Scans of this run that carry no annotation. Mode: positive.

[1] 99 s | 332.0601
m/z 140.0167, 49 / 149.0576, 47 / 152.0323, 21 / 166.0388, 28 / 167.0344, 15 / 172.0138, 11 / 182.0315, 15 / 208.0466, 21 / 209.0457, 11 / 230.0451, 12 / 239.9980, 11 / 248.0310, 21 / 258.0088, 100 / 282.0179, 11 / 311.0285, 16 / 313.0841, 52 / 325.0481, 41 / 325.1537, 11

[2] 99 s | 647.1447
m/z 247.0507, 5 / 335.0064, 4 / 335.0660, 100 / 336.0688, 17 / 337.0628, 8 / 644.0052, 11 / 645.0134, 6

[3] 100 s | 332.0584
m/z 140.0151, 21 / 149.0585, 51 / 166.0305, 15 / 204.0120, 17 / 206.0236, 13 / 208.0424, 92 / 209.0427, 9 / 240.0022, 36 / 248.0422, 12 / 258.0103, 100 / 271.0686, 27 / 295.0797, 10 / 307.0504, 12 / 311.0515, 10 / 313.0859, 25 / 314.0871, 11 / 325.0524, 59 / 332.0548, 21

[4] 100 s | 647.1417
m/z 206.0199, 6 / 247.0518, 4 / 335.0661, 100 / 336.0674, 15 / 644.0133, 11

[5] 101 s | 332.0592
m/z 130.0529, 20 / 140.0204, 31 / 149.0563, 30 / 152.0294, 15 / 166.0319, 32 / 182.0262, 22 / 184.0336, 21 / 206.0248, 16 / 208.0412, 58 / 247.0409, 14 / 248.0351, 19 / 253.0641, 14 / 258.0117, 100 / 271.0741, 39 / 295.0791, 22 / 313.0845, 32 / 325.0528, 56 / 332.0602, 38

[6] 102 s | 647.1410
m/z 206.0212, 4 / 247.0493, 4 / 248.0302, 6 / 335.0672, 100 / 336.0683, 20 / 337.0688, 9 / 644.0086, 19

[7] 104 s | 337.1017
m/z 130.0633, 6 / 152.0284, 6 / 189.0151, 4 / 204.0079, 4 / 221.0262, 4 / 246.9603, 4 / 247.0644, 5 / 248.0307, 4 / 248.0548, 4 / 258.0050, 4 / 275.0555, 4 / 308.9095, 8 / 335.0665, 96 / 337.1046, 100

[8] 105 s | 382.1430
m/z 122.0599, 23 / 164.0618, 11 / 165.0732, 12 / 174.0304, 14 / 174.0594, 21 / 177.0621, 10 / 189.0674, 24 / 191.0850, 84 / 192.0638, 11 / 192.0885, 14 / 257.1399, 13 / 293.0504, 10 / 310.8508, 10 / 323.1079, 31 / 349.2274, 10 / 349.9961, 11 / 364.1257, 10 / 382.1445, 100

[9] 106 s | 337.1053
m/z 130.0639, 7 / 145.0995, 4 / 152.0292, 4 / 177.0707, 4 / 203.0892, 4 / 206.0226, 8 / 210.1593, 6 / 248.0330, 4 / 249.0283, 5 / 270.1136, 4 / 272.9848, 5 / 282.0912, 5 / 289.0274, 5 / 307.2329, 5 / 307.8305, 5 / 335.0656, 30 / 335.1227, 4 / 337.1017, 100

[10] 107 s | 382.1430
m/z 122.0589, 14 / 160.0445, 13 / 164.0741, 12 / 174.0579, 38 / 189.0678, 34 / 191.0839, 40 / 208.0356, 8 / 213.7481, 7 / 277.0943, 9 / 280.9341, 7 / 291.0199, 8 / 304.8807, 8 / 323.1031, 18 / 331.1717, 11 / 331.2165, 12 / 361.7105, 7 / 372.1597, 8 / 382.1449, 100

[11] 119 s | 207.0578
m/z 88.9914, 5 / 105.0297, 5 / 116.0515, 4 / 132.0659, 11 / 132.9601, 4 / 143.9951, 8 / 149.0291, 8 / 162.0553, 3 / 164.0400, 13 / 165.0547, 10 / 167.0179, 3 / 169.0126, 4 / 174.0765, 3 / 178.1172, 8 / 188.0908, 4 / 200.9848, 6 / 202.9673, 3 / 207.0573, 100

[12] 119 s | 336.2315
m/z 90.9772, 23 / 134.0593, 29 / 140.0722, 38 / 141.9942, 26 / 180.0520, 23 / 183.1468, 25 / 206.1156, 73 / 206.9807, 25 / 224.1715, 21 / 246.9733, 25 / 252.2070, 25 / 257.0647, 24 / 274.8140, 31 / 306.0665, 33 / 321.0845, 35 / 321.2178, 23 / 333.0150, 35 / 336.2265, 100

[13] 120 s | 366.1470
m/z 122.0544, 5 / 128.0500, 6 / 143.0668, 6 / 160.0460, 9 / 163.0901, 7 / 187.1061, 8 / 189.0691, 32 / 190.0747, 10 / 191.0762, 8 / 277.0995, 7 / 295.1181, 10 / 296.1355, 6 / 298.1362, 5 / 323.1058, 100 / 324.1096, 13 / 325.1055, 6 / 350.0905, 6 / 366.1514, 61

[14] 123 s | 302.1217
m/z 108.0459, 24 / 155.0648, 13 / 172.0760, 40 / 182.0610, 21 / 183.0432, 18 / 199.0882, 16 / 200.0688, 100 / 200.9177, 9 / 201.0720, 15 / 217.0966, 47 / 218.0978, 12 / 231.1697, 10 / 241.1017, 37 / 243.0814, 11 / 259.1071, 86 / 265.1014, 12 / 283.1107, 22 / 302.1216, 23

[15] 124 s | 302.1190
m/z 143.1185, 10 / 171.0882, 13 / 172.0753, 34 / 173.0730, 7 / 178.0530, 15 / 182.0599, 28 / 199.0809, 8 / 200.0692, 91 / 201.0681, 16 / 217.0947, 37 / 231.1084, 10 / 241.0975, 37 / 242.1023, 13 / 245.8141, 7 / 259.1054, 100 / 260.1097, 15 / 283.1091, 46 / 302.1227, 30

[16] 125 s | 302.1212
m/z 160.0435, 7 / 172.0755, 27 / 173.0792, 6 / 178.0494, 6 / 182.0574, 26 / 183.0626, 7 / 199.0826, 18 / 200.0726, 64 / 217.0982, 41 / 241.0991, 11 / 242.0844, 16 / 243.0824, 7 / 254.1522, 7 / 259.1067, 100 / 260.1144, 17 / 283.1068, 28 / 284.1072, 6 / 302.1197, 32

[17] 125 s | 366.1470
m/z 122.0669, 8 / 148.0715, 11 / 150.0559, 14 / 160.0421, 18 / 171.1086, 9 / 174.0553, 14 / 189.0694, 62 / 190.0736, 21 / 225.1574, 12 / 229.0635, 14 / 240.0244, 8 / 260.0304, 8 / 291.0798, 8 / 323.1046, 100 / 324.1059, 13 / 346.1701, 10 / 349.1345, 12 / 366.1495, 84

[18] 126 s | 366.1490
m/z 130.0337, 11 / 133.0196, 12 / 160.0438, 20 / 163.0870, 18 / 170.1338, 12 / 185.0803, 11 / 189.0712, 100 / 190.0761, 11 / 191.0806, 11 / 193.1067, 11 / 201.0056, 14 / 259.0966, 16 / 262.0140, 12 / 323.1065, 95 / 324.1081, 49 / 349.1440, 12 / 353.2169, 11 / 366.1498, 61

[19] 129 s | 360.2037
m/z 87.0539, 7 / 108.0734, 10 / 139.0753, 27 / 144.0974, 7 / 157.0869, 12 / 176.1204, 8 / 184.0431, 7 / 239.0908, 13 / 243.0544, 7 / 245.8268, 7 / 248.1109, 7 / 250.9475, 8 / 252.9491, 8 / 257.0180, 7 / 289.9505, 8 / 326.0373, 8 / 358.0706, 7 / 360.1989, 100

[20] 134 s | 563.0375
m/z 156.0083, 9 / 271.0261, 11 / 293.0125, 100 / 294.0124, 17 / 295.0134, 8 / 311.0202, 11

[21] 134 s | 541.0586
m/z 156.0124, 23 / 172.0418, 4 / 270.9716, 4 / 271.0304, 100 / 272.0314, 13 / 273.0316, 8 / 363.0068, 4 / 525.1235, 4

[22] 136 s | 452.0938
m/z 104.0529, 12 / 127.0425, 12 / 195.9896, 22 / 246.0433, 41 / 247.0495, 18 / 274.0865, 11 / 275.0312, 11 / 279.0256, 35 / 288.0534, 13 / 314.1475, 11 / 321.0385, 27 / 323.0187, 14 / 347.0549, 43 / 363.0540, 19 / 423.3446, 11 / 431.0341, 12 / 437.0540, 14 / 452.0947, 100

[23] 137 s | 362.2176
m/z 85.0292, 18 / 119.0850, 6 / 133.0970, 6 / 135.0942, 4 / 137.1003, 11 / 147.0698, 4 / 160.0388, 6 / 166.1035, 5 / 198.9934, 4 / 201.1138, 5 / 204.1198, 5 / 260.0077, 4 / 266.9463, 5 / 300.1639, 8 / 313.0630, 4 / 347.1152, 6 / 355.8518, 5 / 362.2169, 100

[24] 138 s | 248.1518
m/z 87.0249, 25 / 107.0488, 15 / 115.0199, 21 / 122.0575, 13 / 135.0626, 11 / 146.0551, 14 / 155.1174, 38 / 160.0448, 19 / 162.0405, 12 / 176.0458, 11 / 208.0724, 11 / 225.0891, 100 / 226.0939, 12 / 229.2080, 27 / 235.1462, 13 / 240.1376, 21 / 243.0922, 12 / 248.1538, 70

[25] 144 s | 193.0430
m/z 90.9490, 7 / 103.9084, 6 / 119.0636, 6 / 123.0878, 6 / 124.0405, 11 / 125.0518, 9 / 135.0417, 7 / 135.0839, 8 / 146.0634, 5 / 149.9783, 8 / 150.0630, 8 / 151.0279, 20 / 151.0817, 8 / 163.0497, 6 / 170.9655, 4 / 173.0099, 5 / 177.0441, 8 / 193.0438, 100

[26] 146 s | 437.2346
m/z 107.0744, 7 / 143.0293, 7 / 144.0713, 9 / 172.0383, 7 / 173.0927, 9 / 192.0697, 7 / 225.0311, 13 / 264.0759, 7 / 292.0156, 14 / 295.0556, 9 / 323.0982, 7 / 326.9663, 8 / 394.0487, 8 / 411.1122, 8 / 414.2907, 8 / 419.2139, 7 / 435.6943, 8 / 437.2378, 100

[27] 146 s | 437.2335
m/z 86.0950, 11 / 159.1392, 10 / 164.0736, 10 / 221.1304, 8 / 247.1060, 9 / 264.9627, 8 / 274.9819, 9 / 275.8831, 9 / 324.0695, 9 / 329.1916, 10 / 342.9848, 10 / 348.9459, 11 / 349.0822, 9 / 351.1034, 8 / 390.0264, 8 / 405.6763, 10 / 418.1512, 14 / 437.2321, 100

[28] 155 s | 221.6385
m/z 99.0425, 5 / 100.0718, 5 / 107.0486, 100 / 108.0532, 7 / 121.0648, 4 / 149.0599, 5 / 152.0463, 5 / 159.0113, 4 / 206.1202, 48

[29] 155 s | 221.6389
m/z 107.0489, 100 / 108.0510, 4 / 149.0600, 7 / 150.9957, 4 / 206.1185, 29 / 207.1250, 5

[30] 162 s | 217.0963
m/z 79.0552, 8 / 95.0910, 6 / 131.0220, 8 / 147.9916, 6 / 158.9689, 5 / 162.1192, 5 / 168.0495, 5 / 172.0771, 10 / 174.0687, 6 / 182.0553, 8 / 184.0655, 6 / 185.0677, 5 / 189.1069, 10 / 190.9594, 5 / 195.0500, 6 / 197.0714, 6 / 199.0874, 25 / 217.0978, 100

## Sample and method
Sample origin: Homo sapiens
Mass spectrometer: impact
Extract: ethanol-water (9:1)
Clinical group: healthy
Material: feces
Time: day 18
Method: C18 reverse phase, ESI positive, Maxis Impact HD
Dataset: Malawi Legume Study
MassIVE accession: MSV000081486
